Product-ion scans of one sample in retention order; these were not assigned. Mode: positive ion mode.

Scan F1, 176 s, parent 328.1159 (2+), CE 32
S (over 40%): m/z 328.1161 319.6029 297.5901
M (10 to 40%): m/z 319.1110 306.1030 84.0809 310.5983 297.0968 84.0445 320.1023 242.0740 298.0899 290.0440 288.5836
W (up to 10%): m/z 308.0544 336.0511 130.0858 311.0983

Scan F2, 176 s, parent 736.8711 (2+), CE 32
S (over 40%): m/z 736.8745
M (10 to 40%): m/z 129.1023
W (up to 10%): m/z 240.1345 102.0550 663.8387 728.3643 664.3356 130.0500 670.3101 652.2917 147.0766 275.1708 874.4699 186.1249 727.8749 675.3787 216.0968 239.1510

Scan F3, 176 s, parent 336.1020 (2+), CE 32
S (over 40%): m/z 314.0887 84.0808 305.0838 84.0444
M (10 to 40%): m/z 240.9908 336.1050 130.0866 129.1023 324.0261 258.1437 352.0220 305.5814 327.0948 296.0806 314.5899 169.0608 296.5752 147.1130

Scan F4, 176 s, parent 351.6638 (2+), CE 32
S (over 40%): m/z 136.0758 147.0765 110.0714 84.0445
M (10 to 40%): m/z 130.0499 321.1551 332.1720 329.6685 195.1149 84.0809 101.0712 240.9915 110.0962 351.6632 304.1815
W (up to 10%): m/z 310.1424 321.6557 152.5931

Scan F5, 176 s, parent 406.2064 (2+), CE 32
S (over 40%): m/z 406.2063 110.0713 156.0768 397.1989
M (10 to 40%): m/z 84.0444 397.6986 86.0965 415.1951 102.0550
W (up to 10%): m/z 656.3356 112.0873 543.2548 70.0651 628.3419 115.0869 341.6852 277.1609 383.2034

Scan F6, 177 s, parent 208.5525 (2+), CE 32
S (over 40%): m/z 84.0444 164.0575 204.0181
M (10 to 40%): m/z 163.5365 180.0515 140.0025 186.0081 222.0285 154.5314 177.5337 158.0130 225.0168 199.5470 208.5526
W (up to 10%): m/z 140.0699 186.5400 172.5416 243.0283

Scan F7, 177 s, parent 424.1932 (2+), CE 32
S (over 40%): m/z 159.0767 129.1022 141.0660 187.0721
M (10 to 40%): m/z 102.0552 84.0443 661.3140 84.0808 72.0807 262.1390 240.1365 124.0391 101.0706 249.0981 239.1503 373.1735 546.2837 96.0445

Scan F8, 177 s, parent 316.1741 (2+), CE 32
S (over 40%): m/z 86.0962 84.0445 129.1022 130.0500 307.1722
M (10 to 40%): m/z 147.0777 102.0549 297.6625 84.0809 307.6616 468.2320 70.0657 179.0367 364.1422 101.0715 65.4031 55.1468

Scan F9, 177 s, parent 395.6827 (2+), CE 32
S (over 40%): m/z 129.1023 72.0809 355.1618 84.0446 373.1720
M (10 to 40%): m/z 262.1394 84.0810 240.1353 337.1553 134.0447 390.1969 102.0548 101.0707 181.0609 239.1511 372.1880 227.0661 136.0757

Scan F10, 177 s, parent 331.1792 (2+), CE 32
S (over 40%): m/z 143.1181 86.0965
M (10 to 40%): m/z 491.2470 129.1024 171.1128 258.1077 216.1350
W (up to 10%): m/z 345.1795 241.0828 84.0810 144.1213 84.0448 492.2511 276.1200 130.0500 322.1763 147.0760 327.1626

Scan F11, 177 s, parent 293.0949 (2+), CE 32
S (over 40%): m/z 206.0632 228.5737 84.0445 284.0893
M (10 to 40%): m/z 284.5841 102.0550 293.0945 183.0606 220.0604 205.5710 261.5793 270.5845 229.0715 262.0731 206.5647 169.5546 130.0499 197.0574

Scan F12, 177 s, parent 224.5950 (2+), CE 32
S (over 40%): m/z 227.0414 136.0758 170.0765
M (10 to 40%): m/z 176.0822 110.0713 107.0492 208.0331 110.0351 228.0228 207.0320 209.0264 121.0646 279.1093 229.0067 128.0454 219.0887 84.0444
W (up to 10%): m/z 193.0794

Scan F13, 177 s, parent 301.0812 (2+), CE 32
S (over 40%): m/z 84.0444 102.0550
M (10 to 40%): m/z 249.5680 269.5652 283.0503 130.0500 292.0750 409.0809 240.5617 151.0873 236.5605 214.0514 365.0880 270.0682 283.5635 250.0693
W (up to 10%): m/z 283.1278 292.5758

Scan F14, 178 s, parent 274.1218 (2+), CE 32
S (over 40%): m/z 130.0500 84.0444 72.0808
M (10 to 40%): m/z 147.0765 355.1615 142.0612 178.0842 284.0882 102.0548 101.0716 121.0283
W (up to 10%): m/z 129.1025 181.0611 337.1531 167.0343 197.0446 227.0659 373.1747

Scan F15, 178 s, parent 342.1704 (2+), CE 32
S (over 40%): m/z 102.0550 84.0445 129.1022 342.1682 167.0819 130.0500 195.0769 143.1180 185.0929
M (10 to 40%): m/z 213.0880 140.0706 148.0609 216.1350 296.1253 324.1199 86.0967 150.0552 84.0810

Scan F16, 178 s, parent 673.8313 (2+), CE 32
S (over 40%): m/z 673.8354
M (10 to 40%): m/z 129.1028 131.0817 242.1149
W (up to 10%): m/z 147.0767 130.0499 234.1088 214.1219 110.0718 600.8024 618.3094 658.8333 186.1257 240.1324 557.2778 181.0600 1333.3400 217.0853

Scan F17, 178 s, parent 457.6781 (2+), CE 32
S (over 40%): m/z 72.0808
M (10 to 40%): m/z 110.0714 457.6782 253.0930 815.2798 215.1027
W (up to 10%): m/z 629.2195 399.1606 159.0766 700.2516 368.1193 514.1910 164.0817 816.2863 408.1442 554.1804 147.0765 483.1497

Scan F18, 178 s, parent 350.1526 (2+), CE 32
S (over 40%): m/z 341.6416 84.0443 212.5976 197.5918 327.6437 341.1433
M (10 to 40%): m/z 394.1721 332.6321 318.6346 110.0722 102.0550 221.6028 129.1015 203.5928 70.0657 254.1189 84.0811 281.1218

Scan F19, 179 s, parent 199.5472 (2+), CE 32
S (over 40%): m/z 184.9693 183.9128 74.0963
M (10 to 40%): m/z 168.9743 171.0875 84.0444 144.9974 100.0752 181.0961 201.9208 84.9598 153.1019 69.0699 86.0963 154.1597
W (up to 10%): m/z 170.9130 157.0181 159.0119

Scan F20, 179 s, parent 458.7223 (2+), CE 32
S (over 40%): m/z 72.0809
M (10 to 40%): m/z 70.0653 458.7219 110.0720 129.1023 84.0809 816.2837 73.0844 253.0932 159.0767
W (up to 10%): m/z 187.0720 240.1367 215.1037 84.0447 630.2424 430.1962 400.1651 399.1619

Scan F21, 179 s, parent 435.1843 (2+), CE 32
S (over 40%): m/z 435.1840
M (10 to 40%): m/z 159.0766 141.0659 217.0644 129.1023 187.0715 102.0548
W (up to 10%): m/z 683.2976 84.0808 84.0446 275.0499 324.1652 568.2721 124.0400 550.2558 377.6713 426.6725 279.1430

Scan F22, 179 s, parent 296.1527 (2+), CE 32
S (over 40%): m/z 129.1023 106.0499 84.0444 84.0808 86.0965
M (10 to 40%): m/z 299.0614 226.1063 102.0549 60.0447 284.1073 468.2459 88.0393 292.6219 350.1361 355.1619 283.6143 141.0658 226.5978

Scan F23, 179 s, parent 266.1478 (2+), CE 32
S (over 40%): m/z 130.0500 255.1088 272.1354 84.0445 86.0965
M (10 to 40%): m/z 147.0769 385.2183 102.0551 357.2236 88.0395 402.2463 256.1106 213.0880
W (up to 10%): m/z 273.1389 70.0652 101.0714 212.1133 260.1638

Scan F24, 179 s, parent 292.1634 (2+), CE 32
S (over 40%): m/z 110.0715 159.0767 70.0288 251.1493 234.6508 84.0445
M (10 to 40%): m/z 284.1691 397.2549 84.0808 283.6530 86.0965 266.1609 129.1033 228.5750 156.0775 206.0642 187.0723 147.1124

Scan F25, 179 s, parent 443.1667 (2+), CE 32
S (over 40%): m/z 443.1663 376.6477
M (10 to 40%): m/z 377.1459 385.6529 434.1621 226.1028
W (up to 10%): m/z 84.0808 434.6563 283.6156 141.0660 102.0552 159.0766 368.1366 84.0446 226.5966 367.6437 359.1285 321.1155

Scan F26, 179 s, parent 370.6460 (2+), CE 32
S (over 40%): m/z 84.0444 110.0714
M (10 to 40%): m/z 241.0818 195.0765 213.0865 243.1086 483.1840 101.0709 167.0812 353.1262 354.1395 344.1217 129.0659 102.0552 249.0977 225.0972
W (up to 10%): m/z 221.1031 465.1722

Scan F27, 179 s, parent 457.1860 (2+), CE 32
S (over 40%): m/z 72.0809
M (10 to 40%): m/z 110.0714 457.1843 814.2988 253.0931
W (up to 10%): m/z 215.1028 815.2939 159.0761 399.1606 164.0833 628.2363 699.2704 147.0779 553.2000 514.1874 629.2246 407.6577 187.0723

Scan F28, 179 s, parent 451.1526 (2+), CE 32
S (over 40%): m/z 451.1515 84.0809
M (10 to 40%): m/z 384.6341 141.0660 159.0763 442.1462 84.0444 129.1019 102.0549 187.0708 385.1312 442.6428 433.1430 393.6387 375.6287 424.6309 436.0915 433.6379

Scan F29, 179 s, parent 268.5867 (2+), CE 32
S (over 40%): m/z 237.5874 268.5865 260.0753 246.5734 182.0807 136.0771 136.0599 222.5806 180.0549 259.5807 229.0673
M (10 to 40%): m/z 180.5484 165.0546 253.8801 186.0537 195.0604 270.9604 244.5794

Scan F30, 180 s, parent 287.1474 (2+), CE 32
S (over 40%): m/z 106.0500 129.1023 86.0965 84.0445
M (10 to 40%): m/z 60.0447 84.0809 468.2466 226.1184 355.1607 440.2508 337.1512 244.1296
W (up to 10%): m/z 88.0394 198.1244 450.2319 130.1050 181.0602 469.2493

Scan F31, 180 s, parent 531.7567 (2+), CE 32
S (over 40%): m/z 531.7572 129.1024
M (10 to 40%): m/z 84.0809 204.1340 474.2437 240.1349 84.0445 523.2462
W (up to 10%): m/z 187.1094 859.3906 175.0721 632.2492 242.0787 129.0667 185.0566 102.0545 101.0714 157.0613

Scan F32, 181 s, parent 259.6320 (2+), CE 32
S (over 40%): m/z 304.1615 85.0283 187.1076 183.9112 70.0290 227.9370 72.0809 403.2281
M (10 to 40%): m/z 202.9118 213.9237 154.9689 84.0445 127.0507 84.0803 86.0961 164.8996 130.0496 70.0652

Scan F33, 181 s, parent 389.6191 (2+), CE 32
S (over 40%): m/z 84.0444 110.0712 161.0923 129.1023 72.0809 74.0602 189.0867 490.2632 84.0808
M (10 to 40%): m/z 101.0712 589.3222 116.0705 159.1140 181.0604 171.0775 106.0501 88.0394 56.0500

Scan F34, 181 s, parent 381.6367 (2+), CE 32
S (over 40%): m/z 86.0963 129.1020 110.0710
M (10 to 40%): m/z 84.0807 84.0442 301.1340 650.2720 63.7024
W (up to 10%): m/z 335.7720 324.4796 241.0906 329.9091 64.6248

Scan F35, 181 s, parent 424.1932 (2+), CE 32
S (over 40%): m/z 159.0765 129.1023 187.0714 141.0663
M (10 to 40%): m/z 102.0552 661.3022 72.0808 84.0442 262.1389 240.1362 84.0805 124.0395 372.1901 272.1239 390.1986 659.8791 546.2708 101.0713

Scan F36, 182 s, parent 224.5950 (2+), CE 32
S (over 40%): m/z 227.0413
M (10 to 40%): m/z 208.0333 228.0219 229.0095
W (up to 10%): m/z 207.0322 209.0265 210.0106 211.0046 226.1448 56.5067 56.2571 56.2629 226.1189 206.9585 73.0467

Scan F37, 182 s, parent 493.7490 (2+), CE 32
S (over 40%): m/z 493.7492 110.0714
M (10 to 40%): m/z 195.0856 129.1024 84.0810 84.0444
W (up to 10%): m/z 484.7431 102.0551 290.1609 216.1349 432.2213 377.1994 441.2241 308.1747 485.2453 167.0921 101.0715 207.0976

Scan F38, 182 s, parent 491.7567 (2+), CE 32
S (over 40%): m/z 129.1024 84.0808
M (10 to 40%): m/z 147.0765 84.0444 130.0500 102.0550 140.0706 491.7544 240.1352 486.2380 664.3293
W (up to 10%): m/z 110.0715 101.0709 185.0926 186.1245 664.8233 338.1927 213.0864

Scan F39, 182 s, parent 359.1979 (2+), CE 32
S (over 40%): m/z 359.1980 350.1931
M (10 to 40%): m/z 302.6559 70.0652 293.6501 350.6941 84.0446 86.0964
W (up to 10%): m/z 284.6468 102.0550 294.1504 341.1899 98.0601 209.0899 303.1582 183.0506 116.0714 175.1164

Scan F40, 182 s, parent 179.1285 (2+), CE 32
S (over 40%): m/z 84.9598 161.0123 118.9428
M (10 to 40%): m/z 104.9636 133.0166 132.9592 90.9476 86.0966 136.9541 150.9691 72.9371 74.9530 70.0652 115.0072 164.9491 102.9705 88.9687 88.9325

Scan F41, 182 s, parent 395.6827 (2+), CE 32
S (over 40%): m/z 129.1026 72.0809 373.1708 84.0443 355.1624 84.0810
M (10 to 40%): m/z 262.1408 240.1346 337.1501 110.0719 372.1886 102.0556 181.0616 227.0658 390.1953 239.1510 134.0453 101.0718

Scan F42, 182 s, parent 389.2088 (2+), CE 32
S (over 40%): m/z 84.0805 110.0709 84.0441 129.1022 148.0607 149.0656
M (10 to 40%): m/z 77.9654 181.0613 742.2882 308.4519 74.0600 181.0270

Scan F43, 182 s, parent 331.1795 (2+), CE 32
S (over 40%): m/z 143.1178 129.1023 86.0966 102.0550 84.0443 84.0808
M (10 to 40%): m/z 70.0651 72.0808 302.7950 70.0290 130.0509 313.0250 325.7887 491.2510 373.1723 67.5982 109.6764 91.1432

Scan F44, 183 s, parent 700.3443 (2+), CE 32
S (over 40%): m/z 129.1024 691.3395 110.0716 691.8412
M (10 to 40%): m/z 647.8236 129.0683 597.2108 240.1022 244.1320 425.1344 638.8303 347.2362 591.2924 648.3359 226.1218 267.1129 582.2822 554.1801

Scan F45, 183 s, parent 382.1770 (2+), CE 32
S (over 40%): m/z 129.1031 110.0714 84.0810 84.0447 86.0967
M (10 to 40%): m/z 70.0654 102.0546 72.0816 504.8450 83.0479 108.9095

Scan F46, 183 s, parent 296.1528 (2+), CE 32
S (over 40%): m/z 299.0615
M (10 to 40%): m/z 281.0512 283.0306
W (up to 10%): m/z 106.0496 129.1029 265.0211 86.0966 84.0449 267.0020 73.0470 298.9814 60.0449 468.2430 102.0558 84.0811 225.0421 299.0022 281.1217

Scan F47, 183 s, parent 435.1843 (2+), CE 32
S (over 40%): m/z 217.0641 275.0512 70.0653
M (10 to 40%): m/z 338.0822 418.1857 171.0769 417.1186 116.0708 112.0871 84.0444 306.1665 288.1469 170.0814 110.0717 243.1342 241.1292 251.0528 289.1421

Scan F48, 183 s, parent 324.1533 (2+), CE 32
S (over 40%): m/z 187.1078 433.2040
M (10 to 40%): m/z 72.0808 88.0393 127.0867 142.0863 102.0549 84.0444 70.0652 112.0870 415.1931 130.0499 434.2069
W (up to 10%): m/z 148.0609 215.1032 188.1110 259.0927 169.0974

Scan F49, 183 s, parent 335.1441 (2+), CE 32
S (over 40%): m/z 647.3000 335.1426 532.2738 187.1082
M (10 to 40%): m/z 648.3006 70.0653 239.1504 416.1754 72.0807 115.0870 533.2710 241.1309 112.0872
W (up to 10%): m/z 215.1042 287.1371 403.2316 371.2019 518.2570

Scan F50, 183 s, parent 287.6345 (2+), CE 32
S (over 40%): m/z 136.0757 257.1262 152.5921 110.0712
M (10 to 40%): m/z 165.0546 195.1149 182.0811 332.1715 110.0965 257.6279 304.1769 265.6392 166.5893 84.0808 167.1185
W (up to 10%): m/z 119.0489 167.0909 153.0929

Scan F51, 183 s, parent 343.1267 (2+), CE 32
S (over 40%): m/z 343.1262 214.0841 205.0789 334.1213 269.6003
M (10 to 40%): m/z 278.6055 325.1162 223.0896 334.6191 184.0681 367.1278 185.1031 84.0445 255.6031 409.1502 214.5845 165.5766 325.6115

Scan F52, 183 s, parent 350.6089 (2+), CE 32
S (over 40%): m/z 299.1076 102.0551 277.5861
M (10 to 40%): m/z 84.0444 425.1220 263.5897 299.6091 290.1027 185.1028 350.6084
W (up to 10%): m/z 130.0490 112.0877 286.5903 554.1599 342.1064 70.0652 129.1027 72.0811

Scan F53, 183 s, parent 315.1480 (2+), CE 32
S (over 40%): m/z 187.1077 415.1932
M (10 to 40%): m/z 72.0808 84.0444 102.0550 70.0652 127.0867 157.1086 88.0394 397.1834 112.0869 130.0500 142.0859 141.1024 169.0972 152.0705 286.1512
W (up to 10%): m/z 239.1498

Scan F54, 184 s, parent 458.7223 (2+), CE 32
S (over 40%): m/z 458.7221 70.0652 129.1023 72.0808
M (10 to 40%): m/z 84.0808 240.1338 262.1398 84.0444 110.0715
W (up to 10%): m/z 239.1502 101.0708 527.2459 655.3036 159.0770 847.3800 816.2862 546.2928 187.0723

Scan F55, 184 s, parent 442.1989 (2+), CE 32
S (over 40%): m/z 86.0965
M (10 to 40%): m/z 442.2003 156.0769 110.0714 527.2233 133.0604 84.0444 244.0904 267.1102
W (up to 10%): m/z 770.3042 101.0704 229.1178 337.1070 357.1727 70.0286 395.1668 129.0664 249.0975

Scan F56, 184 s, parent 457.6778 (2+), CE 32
S (over 40%): m/z 72.0809
M (10 to 40%): m/z 110.0713 815.2759 457.6753 253.0931
W (up to 10%): m/z 215.1037 629.2172 164.0822 816.2837 700.2486 399.1604 159.0765 554.1785 368.1223 408.1394 669.2012 187.0703 147.0769

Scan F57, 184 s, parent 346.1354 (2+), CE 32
S (over 40%): m/z 346.1342 669.2776 336.1312 84.0448 236.1370 328.1003 70.0288
M (10 to 40%): m/z 314.1042 393.1798 272.5857 278.1592 337.1049 351.1622 88.0394 336.6283 313.1280 670.2846 307.0975

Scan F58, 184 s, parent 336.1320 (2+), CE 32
S (over 40%): m/z 336.1332 648.3036
M (10 to 40%): m/z 187.1081 533.2759 70.0654 112.0869 327.1245 649.3051 239.1479 318.1196 295.1171 304.1229 313.1306 248.6088 72.0808 185.1036 84.0442 262.6081

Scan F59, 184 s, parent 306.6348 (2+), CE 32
S (over 40%): m/z 84.0445 130.0500 102.0551 152.0708 72.0808 164.0820 259.0930 241.0822 336.1667
M (10 to 40%): m/z 70.0652 397.1830 148.0606 294.1451 306.6347 112.0870 157.1089 318.1567 170.0811

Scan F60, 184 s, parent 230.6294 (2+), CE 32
S (over 40%): m/z 102.0546 84.0446 56.0496 377.1895 167.0825 195.0755 136.9045 122.0603 196.0608
M (10 to 40%): m/z 94.0645 311.1828 129.0657 188.9236 207.6046 168.0665 170.9142 221.6201 107.0484

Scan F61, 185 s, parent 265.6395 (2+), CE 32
S (over 40%): m/z 136.0757 152.5922 257.1263 110.0712
M (10 to 40%): m/z 165.0546 195.1147 182.0811 332.1724 110.0965 304.1773 84.0809 265.6387 166.5893 167.1186 257.6274
W (up to 10%): m/z 161.1051 119.0493 167.0914

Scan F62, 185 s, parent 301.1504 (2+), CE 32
S (over 40%): m/z 102.0550 187.1079 84.0444 387.1993 283.0501 284.1225
M (10 to 40%): m/z 70.0655 72.0809 173.0918 112.0863 127.0867 88.0394 371.2018 85.0281 500.2475 152.0708 303.1774 239.1521

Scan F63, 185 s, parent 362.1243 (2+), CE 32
S (over 40%): m/z 337.1056 328.1014 70.0290 314.1017 110.0710 337.6105
M (10 to 40%): m/z 272.5852 316.1398 84.0447 328.5992 310.0988 88.0392 298.0926 307.0950 305.0986 319.5857 112.0866 284.5834

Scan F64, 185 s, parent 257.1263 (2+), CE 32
S (over 40%): m/z 125.0712
M (10 to 40%): m/z 136.0759 152.5923 110.0715 195.1136
W (up to 10%): m/z 165.0549 332.1721 110.0967 182.0811 304.1771 167.1186 166.5895 108.0445 240.0867 119.0486 133.0491 153.0941 72.0808

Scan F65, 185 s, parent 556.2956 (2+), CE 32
S (over 40%): m/z 556.2979 84.0809
M (10 to 40%): m/z 129.1025 110.0714 547.7863 244.1291
W (up to 10%): m/z 226.1214 249.0994 547.2868 246.1461 212.0958 86.0964 490.7518 266.1254 101.1079 499.7534 492.2467 229.1201

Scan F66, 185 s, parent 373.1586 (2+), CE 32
S (over 40%): m/z 70.0653 116.0706 217.0826 501.2417 70.0289
M (10 to 40%): m/z 102.0549 84.0443 110.0717 129.1016 84.0813 631.2492 316.1216 112.0877 199.0719 630.2552 255.1093 245.0778 86.0963

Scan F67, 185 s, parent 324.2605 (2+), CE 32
S (over 40%): m/z 187.1077 433.2065
M (10 to 40%): m/z 72.0807 102.0551 84.0449 88.0395 127.0862 70.0650 215.1033 130.0504 112.0866 241.1262 415.1918
W (up to 10%): m/z 416.1865 142.0864 148.0620 434.2108 188.1100

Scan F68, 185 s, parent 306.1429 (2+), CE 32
S (over 40%): m/z 164.0821 84.0443 102.0548 130.0498 259.0941 152.0714 72.0810
M (10 to 40%): m/z 336.1679 397.1816 241.0812 70.0654 122.0716 112.0870 294.1445 144.0488 157.1095 148.0607 239.1483

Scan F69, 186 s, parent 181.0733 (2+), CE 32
S (over 40%): m/z 135.0680
M (10 to 40%): m/z 84.9598 135.5695 149.9612 181.0704 105.9351
W (up to 10%): m/z 128.5517 139.0183 121.0077 167.9720 109.0287 123.9455 81.0336 119.0730 149.0243 89.9399 134.0606 149.0022

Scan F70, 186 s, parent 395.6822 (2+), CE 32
S (over 40%): m/z 129.1024 72.0810 84.0445 262.1409 373.1711 187.1080 355.1639
M (10 to 40%): m/z 84.0809 110.0717 240.1346 337.1497 134.0456 101.0713 239.1489 70.0649 88.0394 102.0552 372.1895

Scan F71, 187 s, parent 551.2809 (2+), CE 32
S (over 40%): m/z 110.0714 551.2798 542.2762
M (10 to 40%): m/z 235.1193 288.1453 129.1021 482.7516 542.7775 136.0752 867.4423 251.1042 84.0813 493.2476 796.3991 483.2564
W (up to 10%): m/z 398.7073 659.3420 416.2610

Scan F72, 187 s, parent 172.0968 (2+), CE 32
S (over 40%): m/z 159.0132 158.0171
W (up to 10%): m/z 130.9819 116.9664 144.9967 80.9451 156.9971 84.0806 172.0965 144.1025 159.9849 115.9704 126.0914 129.9857 141.0018 98.9556 158.9895 79.9488

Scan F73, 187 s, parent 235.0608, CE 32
S (over 40%): m/z 235.0616
W (up to 10%): m/z 104.9635 220.9815 72.9372 204.9852 144.9949 217.0489 110.0712 189.0453 202.9692 172.9881 202.8961 88.9670 102.0554 203.2006 70.0651

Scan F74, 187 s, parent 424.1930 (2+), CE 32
S (over 40%): m/z 159.0761 129.1025 187.0721 141.0661 72.0813
M (10 to 40%): m/z 84.0446 110.0714 102.0553 262.1428 84.0811 661.3262 240.1368 101.0721 415.1967 546.2818 187.0365 187.1060 124.0405

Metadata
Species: Homo sapiens
Instrument: Thermo Q Exactive HF-X Orbitrap
Sample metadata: material: seminal plasma; clinical group: normal semen quality; birth outcome: Live birth; chromatography: Reversed phase; Acquity UPLC HSS T3 C18 (100 x 2.1mm, 1.8um); seminal quality: NSQ
Dataset: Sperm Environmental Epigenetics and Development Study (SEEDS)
